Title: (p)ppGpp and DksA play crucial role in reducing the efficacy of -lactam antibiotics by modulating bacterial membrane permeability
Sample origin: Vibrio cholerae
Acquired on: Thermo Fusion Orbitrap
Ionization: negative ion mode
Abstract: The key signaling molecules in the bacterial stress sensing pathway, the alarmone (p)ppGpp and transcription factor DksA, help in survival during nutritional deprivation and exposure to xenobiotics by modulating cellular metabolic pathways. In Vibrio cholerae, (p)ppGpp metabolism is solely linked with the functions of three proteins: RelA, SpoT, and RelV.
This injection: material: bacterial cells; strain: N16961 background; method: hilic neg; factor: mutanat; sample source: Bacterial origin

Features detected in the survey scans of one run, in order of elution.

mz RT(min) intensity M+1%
646.258 6.05 6.8e4 20
146.046 6.08 2.4e7 5
128.035 6.08 2.6e6 5
102.056 6.08 1.2e6 5
281.969 6.08 2.3e5 5
213.017 6.08 2.1e5 5
147.043 6.08 8.9e4 -
244.023 6.08 8.1e4 11
168.028 6.08 7.5e4 -
257.007 6.08 6.7e4 -
265.995 6.08 6.2e4 -
226.996 6.08 6.1e4 -
306.077 6.08 6.1e4 -
96.960 6.11 1.5e6 -
88.988 6.11 5.2e5 2
439.076 6.11 5.1e5 14
488.162 6.11 4.1e5 18
132.030 6.11 2.5e5 -
318.060 6.11 1.8e5 8
194.927 6.11 1.4e5 -
247.094 6.11 1.4e5 13
565.048 6.11 1.3e5 17
98.956 6.11 1.0e5 -
232.883 6.11 9.8e4 -
316.044 6.11 9.0e4 9
376.065 6.11 8.8e4 -
205.035 6.11 8.6e4 -
244.014 6.11 6.3e4 -
168.991 6.14 6.3e5 3
326.979 6.14 3.2e5 -
196.976 6.14 2.8e5 -
118.051 6.14 2.2e5 5
98.025 6.14 1.8e5 5
266.958 6.14 1.8e5 -
268.974 6.14 1.6e5 -
511.107 6.14 1.6e5 17
431.104 6.14 1.3e5 15
571.128 6.14 1.1e5 16
362.603 6.14 9.9e4 -
513.123 6.14 9.0e4 17
420.996 6.14 6.9e4 -
341.109 6.17 7.0e5 13
346.056 6.17 6.9e5 10
401.130 6.17 5.1e5 16
595.664 6.17 3.5e5 50
233.078 6.17 3.1e5 9
399.010 6.17 2.3e5 10
341.005 6.17 2.0e5 7
401.026 6.17 1.9e5 10
377.086 6.17 1.1e5 13
343.020 6.17 8.2e4 -
258.986 6.17 8.0e4 -
387.115 6.17 7.5e4 -
303.012 6.17 7.2e4 -
171.006 6.20 2.0e6 3
323.029 6.20 6.7e5 9
535.085 6.20 1.5e5 35
261.002 6.20 1.2e5 -
459.031 6.20 1.1e5 14
275.089 6.20 1.0e5 -
319.007 6.20 6.8e4 -
482.102 6.20 6.7e4 -
305.028 6.20 6.6e4 -
229.012 6.23 2.6e6 5
300.049 6.23 4.2e5 9
524.626 6.23 3.1e5 43
138.980 6.23 1.5e5 -
74.025 6.23 1.1e5 -
211.001 6.23 8.7e4 -
243.099 6.23 7.6e4 -
191.020 6.26 2.3e6 7
111.009 6.26 1.9e5 6
358.055 6.26 5.9e4 -
322.045 6.29 5.1e5 9
145.062 6.29 3.8e5 5
154.975 6.29 3.1e5 2
326.989 6.29 2.7e5 6
489.042 6.29 1.2e5 11
431.036 6.29 5.9e4 -
429.021 6.29 5.8e4 -
362.051 6.32 2.6e5 11
289.033 6.32 2.0e5 8
104.035 6.32 1.1e5 -
268.983 6.32 8.9e4 -
420.022 6.32 7.9e4 -
266.968 6.32 7.5e4 -
184.986 6.32 6.1e4 -
96.969 6.35 3.8e6 -
259.023 6.35 3.4e6 6
194.947 6.35 1.1e6 -
357.000 6.35 8.8e5 6
78.959 6.35 6.9e5 -
176.936 6.35 5.7e5 -
292.924 6.35 2.5e5 -
131.046 6.35 1.6e5 -
330.880 6.35 1.3e5 -
519.052 6.35 1.2e5 18
305.069 6.35 9.1e4 21
428.856 6.35 8.8e4 -
611.145 6.35 8.0e4 22
454.976 6.35 7.7e4 8
394.955 6.35 7.6e4 -
439.086 6.35 6.8e4 -
492.932 6.35 6.3e4 -
214.049 6.38 3.1e6 6
312.026 6.38 3.6e5 5
232.902 6.38 1.6e5 -
474.079 6.38 8.6e4 -
178.973 6.40 6.8e4 -
349.982 6.40 6.8e4 -
460.205 6.43 4.0e5 19
389.168 6.46 3.7e5 17
338.989 6.46 1.7e5 7
425.081 6.49 6.7e4 15
368.835 6.49 6.4e4 -
154.062 6.55 2.1e5 -
170.902 6.55 7.5e4 -
121.029 6.55 6.6e4 -
250.133 6.58 6.2e5 11
274.177 6.58 3.4e5 13
214.156 6.58 8.8e4 11
98.967 6.67 6.6e4 -
563.183 6.70 1.1e5 21
503.162 6.70 9.3e4 20
235.076 6.85 1.1e5 -
189.088 6.91 2.2e5 8
665.215 6.94 1.3e5 26
116.972 6.94 7.5e4 -
89.024 6.94 6.2e4 -
155.002 6.97 7.3e4 -
252.893 7.05 6.3e4 -
294.903 7.08 3.3e5 5
156.991 7.11 2.9e7 4
142.975 7.11 3.1e6 3
352.945 7.11 2.5e6 9
254.968 7.11 1.6e6 6
450.922 7.11 9.4e5 11
310.934 7.11 8.2e5 6
408.911 7.11 6.9e5 8
338.929 7.11 5.1e5 8
506.888 7.11 3.5e5 -
548.899 7.11 3.0e5 -
392.880 7.11 2.9e5 -
436.906 7.11 2.2e5 -
240.952 7.11 2.2e5 -
588.834 7.11 2.1e5 -
132.946 7.11 2.1e5 3
490.857 7.11 1.9e5 8
686.811 7.11 1.5e5 19
394.896 7.11 1.4e5 -
128.959 7.11 1.4e5 -
296.919 7.11 1.3e5 -
508.886 7.11 1.2e5 -
550.897 7.11 1.1e5 -
646.876 7.11 1.0e5 -
492.873 7.11 9.0e4 -
590.833 7.11 8.6e4 -
534.884 7.11 7.9e4 -
158.970 7.11 7.8e4 -
328.901 7.11 6.9e4 -
394.878 7.11 6.9e4 -
452.902 7.11 6.9e4 -
574.819 7.11 6.4e4 -
672.796 7.11 6.1e4 -
438.904 7.11 6.0e4 -
532.925 7.14 1.0e5 -
238.994 7.17 1.3e6 -
336.971 7.17 1.1e6 8
294.961 7.17 3.9e5 -
434.948 7.17 3.5e5 -
392.938 7.17 2.8e5 -
322.955 7.17 1.9e5 -
224.978 7.17 1.8e5 -
240.992 7.17 9.3e4 -
436.946 7.17 7.3e4 -
296.959 7.17 5.9e4 -
320.997 7.20 1.6e6 -
403.000 7.20 1.3e6 9
360.990 7.20 4.4e5 -
278.987 7.20 3.3e5 -
442.993 7.20 2.8e5 -
306.981 7.20 2.4e5 -
388.985 7.20 2.3e5 -
508.965 7.20 1.9e5 -
470.988 7.20 1.6e5 -
426.961 7.20 1.5e5 -
524.996 7.20 1.3e5 -
582.980 7.20 1.1e5 -
322.995 7.20 1.1e5 -
141.035 7.20 1.0e5 -
346.974 7.20 7.9e4 -
119.017 7.20 6.2e4 -
634.994 7.23 8.1e4 -
178.973 7.23 7.2e4 -
140.996 7.26 1.8e5 -
280.979 7.26 1.7e5 -
141.001 7.26 8.9e4 -
112.985 7.29 1.9e5 -
282.958 7.29 6.7e4 -
116.972 7.32 4.3e5 -
331.000 7.32 3.0e5 7
248.997 7.32 2.0e5 -
358.995 7.32 1.9e5 -
276.992 7.32 1.7e5 -
478.975 7.32 1.6e5 12
118.969 7.32 1.4e5 -
614.986 7.32 1.4e5 -
440.998 7.32 1.2e5 -
526.988 7.32 1.1e5 -
680.958 7.32 1.0e5 30
586.974 7.32 8.5e4 41
594.990 7.32 7.9e4 45
702.971 7.32 6.9e4 -
450.980 7.32 6.8e4 -
127.001 7.35 8.3e6 3
345.016 7.35 2.3e6 9
209.004 7.35 1.5e6 -
492.991 7.35 9.8e5 -
410.987 7.35 8.0e5 -
292.011 7.35 2.5e5 20
560.978 7.35 2.4e5 15
642.981 7.35 2.2e5 16
413.003 7.35 1.8e5 -
724.984 7.35 1.8e5 19
668.978 7.35 1.7e5 -
495.006 7.35 1.6e5 11
762.962 7.35 1.4e5 -
627.976 7.35 1.4e5 39
444.985 7.35 1.3e5 -
696.989 7.35 1.3e5 -
396.972 7.35 1.1e5 -
532.983 7.35 9.3e4 -
743.973 7.35 7.9e4 -
533.992 7.35 7.8e4 -
553.988 7.35 6.4e4 -
926.968 7.38 2.4e5 -
362.982 7.38 2.1e5 -
140.998 7.38 1.5e5 -
860.996 7.38 9.8e4 -
772.995 7.38 9.6e4 -
780.504 7.38 9.2e4 -
932.529 7.38 6.3e4 -
141.037 7.41 2.6e5 -
608.990 7.41 1.2e5 -
616.497 7.41 8.8e4 47
661.970 7.41 6.6e4 -
291.008 7.44 3.5e6 -
373.011 7.44 3.1e6 10
141.032 7.44 1.7e5 -
140.999 7.44 1.4e5 -
891.027 7.44 1.2e5 -
657.499 7.44 1.2e5 -
731.993 7.44 9.4e4 50
411.991 7.44 7.4e4 32
813.996 7.44 6.3e4 58
955.989 7.44 6.3e4 -
141.017 7.47 1.1e8 4
223.020 7.47 1.8e7 7
715.039 7.47 3.7e6 20
455.014 7.47 2.0e6 12
537.017 7.47 1.6e6 14
656.997 7.47 1.5e6 14
797.042 7.47 1.3e6 21
427.019 7.47 1.3e6 12
739.000 7.47 1.1e6 19
619.020 7.47 9.8e5 15
701.023 7.47 6.1e5 18
591.025 7.47 3.0e5 22
615.996 7.47 2.7e5 16
124.001 7.47 2.6e5 -
783.026 7.47 2.3e5 20
809.023 7.47 1.8e5 23
850.024 7.47 1.7e5 57
768.021 7.47 1.6e5 15
844.965 7.47 1.6e5 -
727.019 7.47 1.6e5 45
791.982 7.47 1.5e5 -
690.992 7.47 1.5e5 -
806.988 7.47 1.4e5 -
888.991 7.47 1.3e5 23
778.993 7.47 1.3e5 -
832.985 7.47 1.3e5 24
493.994 7.47 1.2e5 25
932.028 7.47 1.1e5 -
873.986 7.47 1.1e5 -
523.001 7.47 1.1e5 -
649.989 7.47 1.1e5 -
210.008 7.47 9.5e4 21
809.525 7.47 8.7e4 49
802.015 7.47 8.4e4 -
127.996 7.47 7.8e4 -
862.507 7.47 7.8e4 -
914.987 7.47 7.7e4 63
605.005 7.47 7.6e4 -
768.523 7.47 7.5e4 -
821.506 7.47 7.3e4 -
854.998 7.47 7.0e4 -
792.484 7.47 6.8e4 -
891.528 7.47 6.4e4 -
761.013 7.47 6.2e4 56
282.976 7.47 6.0e4 -
872.038 7.47 5.9e4 -
305.023 7.50 3.2e7 9
387.026 7.50 2.6e7 11
469.029 7.50 1.6e7 13
551.032 7.50 1.2e7 15
633.035 7.50 6.6e6 15
574.994 7.50 1.4e6 15
509.022 7.50 1.0e6 14
821.003 7.50 9.5e5 23
903.007 7.50 8.3e5 24
879.045 7.50 6.0e5 30
985.010 7.50 4.6e5 30
697.999 7.50 3.2e5 42
961.048 7.50 2.8e5 25
141.038 7.50 2.5e5 -
780.002 7.50 2.5e5 19
862.005 7.50 1.7e5 20
709.979 7.50 1.7e5 12
141.001 7.50 1.7e5 -
750.981 7.50 1.7e5 20
141.463 7.50 1.5e5 -
140.995 7.50 1.5e5 -
140.572 7.50 1.5e5 -
973.030 7.50 1.4e5 -
944.008 7.50 1.2e5 17
865.030 7.50 1.1e5 30
686.018 7.50 1.0e5 46
739.502 7.50 9.6e4 -
141.034 7.50 9.4e4 -
838.044 7.50 8.0e4 62
970.995 7.50 7.6e4 26
751.482 7.50 7.0e4 47
364.979 7.50 6.6e4 -
903.508 7.50 6.1e4 -
710.481 7.50 5.9e4 -
263.013 7.53 1.9e6 7
403.000 7.53 9.3e5 11
485.003 7.53 8.3e5 15
567.006 7.53 8.0e5 16
649.010 7.53 5.8e5 21
181.009 7.53 5.0e5 5
731.013 7.53 3.6e5 21
140.996 7.53 2.1e5 -
672.971 7.53 1.5e5 -
836.977 7.53 1.4e5 -
754.974 7.53 1.4e5 -
813.016 7.53 1.3e5 22
918.980 7.53 1.2e5 -
388.984 7.53 1.2e5 -
705.986 7.53 8.0e4 -
664.984 7.53 7.8e4 -
895.019 7.53 6.5e4 -
828.990 7.53 6.0e4 -
320.997 7.56 8.3e5 8
99.006 7.56 6.2e5 -
360.990 7.56 2.4e5 -
590.968 7.56 2.0e5 11
442.993 7.56 1.8e5 11
238.994 7.56 1.6e5 -
508.965 7.56 1.5e5 -
524.996 7.56 1.1e5 -
426.962 7.56 8.0e4 -
306.982 7.56 7.7e4 -
246.981 7.58 2.9e5 -
328.984 7.58 2.2e5 -
278.987 7.58 1.3e5 -
344.958 7.61 5.8e4 -
125.043 7.64 8.4e4 -
262.955 7.64 8.2e4 -
96.970 8.09 2.1e5 -
132.946 8.35 8.9e4 -
145.098 8.53 2.0e5 6
133.014 8.53 9.0e4 -
173.104 8.62 2.8e5 7
122.025 13.28 7.8e4 -
201.026 13.46 2.5e5 -
89.024 14.42 6.2e4 -
89.024 14.89 5.8e4 -
116.972 15.15 6.1e4 -
116.972 15.88 5.9e4 -
89.024 16.28 5.9e4 -
217.003 16.46 1.4e5 -
89.024 17.27 6.0e4 -
89.024 18.11 6.3e4 -
297.153 19.39 3.3e5 17
227.005 19.39 1.1e5 -
265.148 19.39 6.8e4 15
311.169 19.42 9.9e5 17
325.184 19.45 7.8e5 20
279.233 19.45 1.2e5 16
255.233 19.48 1.0e6 18
281.249 19.48 2.0e5 19
339.200 19.48 1.7e5 21
166.984 19.48 1.5e5 -
283.264 19.51 9.6e5 19
378.228 19.84 7.6e4 -
134.894 20.28 6.5e4 -
197.808 22.29 6.8e4 -
